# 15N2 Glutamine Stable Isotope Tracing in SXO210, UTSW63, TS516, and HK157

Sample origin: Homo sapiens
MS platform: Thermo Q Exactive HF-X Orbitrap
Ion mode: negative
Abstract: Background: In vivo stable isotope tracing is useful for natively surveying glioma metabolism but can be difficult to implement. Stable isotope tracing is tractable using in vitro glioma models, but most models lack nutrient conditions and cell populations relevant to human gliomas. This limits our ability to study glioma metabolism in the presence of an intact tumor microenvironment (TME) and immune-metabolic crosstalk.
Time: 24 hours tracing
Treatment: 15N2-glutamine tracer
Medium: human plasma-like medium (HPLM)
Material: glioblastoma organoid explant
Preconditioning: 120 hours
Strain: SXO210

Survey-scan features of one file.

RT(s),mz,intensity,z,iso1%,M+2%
774,99.009,1.1e5,-,-,-
774,300.490,8.0e4,-,-,-
774,119.032,7.9e4,-,-,-
774,121.021,6.7e4,-,-,-
774,131.071,6.6e4,-,-,-
774,237.871,5.9e4,-,-,-
774,158.082,4.4e4,-,-,-
774,77.838,4.3e4,-,-,-
774,281.248,4.1e4,-,-,-
775,93.034,5.5e5,-,-,-
775,121.005,5.0e5,-,-,-
775,123.902,4.4e5,-,-,-
775,232.979,3.9e5,-,-,-
775,137.940,2.9e5,-,-,-
775,173.957,2.6e5,-,-,-
775,158.970,2.1e5,-,-,-
775,144.975,1.8e5,-,-,-
775,416.962,1.6e5,-,-,-
775,125.899,1.5e5,-,-,-
775,201.025,1.5e5,-,-,-
775,338.984,1.3e5,-,-,-
775,116.934,1.2e5,-,-,-
775,121.038,9.1e4,-,-,-
775,185.118,8.6e4,-,-,-
775,115.004,8.1e4,-,-,-
775,80.917,8.0e4,-,-,-
775,112.051,7.9e4,-,-,-
775,133.014,7.5e4,-,-,-
775,209.934,6.5e4,-,-,-
775,127.897,6.0e4,-,-,-
775,119.038,5.1e4,-,-,-
775,180.088,4.6e4,-,-,-
775,162.020,4.3e4,-,-,-
776,137.024,5.3e5,-,-,-
776,232.924,4.2e5,-,-,-
776,284.267,1.9e5,-,-,-
776,178.972,1.1e5,-,-,-
776,135.971,8.6e4,-,-,-
776,127.001,6.9e4,-,-,-
776,153.030,6.7e4,-,-,-
776,156.944,6.0e4,-,-,-
776,147.029,5.9e4,-,-,-
776,79.957,5.1e4,-,-,-
776,237.091,4.6e4,-,-,-
776,168.050,4.4e4,-,-,-
777,198.954,2.1e5,-,-,-
777,96.960,1.8e5,-,-,-
777,88.040,1.4e5,-,-,-
777,327.181,6.9e4,-,-,-
777,163.004,6.8e4,-,-,-
777,238.870,5.6e4,-,-,-
778,165.025,4.1e5,-,-,-
778,348.001,1.4e5,-,-,-
778,137.996,1.4e5,-,-,-
778,428.837,7.3e4,-,-,-
778,191.056,5.9e4,-,-,-
778,185.154,4.8e4,-,-,-
778,318.921,4.5e4,-,-,-
778,244.965,4.2e4,-,-,-
779,258.921,2.3e5,-,-,-
779,194.902,1.2e5,-,-,-
779,276.931,1.1e5,-,-,-
779,160.949,9.4e4,-,-,-
779,284.978,8.6e4,-,-,-
779,168.836,5.4e4,-,-,-
779,177.040,5.3e4,-,-,-
779,320.062,4.9e4,-,-,-
779,259.920,4.4e4,-,-,-
779,213.186,4.1e4,-,-,-
781,165.036,2.0e5,-,-,-
781,165.002,1.5e5,-,-,-
781,144.992,1.3e5,-,-,-
781,121.039,8.3e4,-,-,-
781,149.944,6.5e4,-,-,-
781,96.971,4.4e4,-,-,-
782,88.040,1.8e5,-,-,-
782,103.040,5.8e4,-,-,-
782,356.898,5.7e4,-,-,-
782,116.952,4.8e4,-,-,-
782,242.966,4.7e4,-,-,-
782,150.002,4.5e4,-,-,-
782,138.987,4.4e4,-,-,-
783,339.200,2.1e5,-,-,-
783,326.187,5.8e4,-,-,-
784,155.038,5.7e4,-,-,-
784,275.880,4.9e4,-,-,-
785,254.961,8.3e4,-,-,-
785,490.839,6.0e4,-,-,-
786,121.005,2.9e5,1,11,-
786,119.011,1.2e5,-,-,-
786,239.140,4.8e4,-,-,-
786,248.057,4.5e4,-,-,-
786,432.898,4.1e4,-,-,-
787,125.900,1.5e5,-,-,-
787,111.009,8.9e4,-,-,-
787,297.153,7.5e4,-,-,-
789,196.976,3.2e5,-,-,-
789,121.055,2.8e5,-,-,-
789,156.001,2.7e5,-,-,-
789,100.985,2.2e5,-,-,-
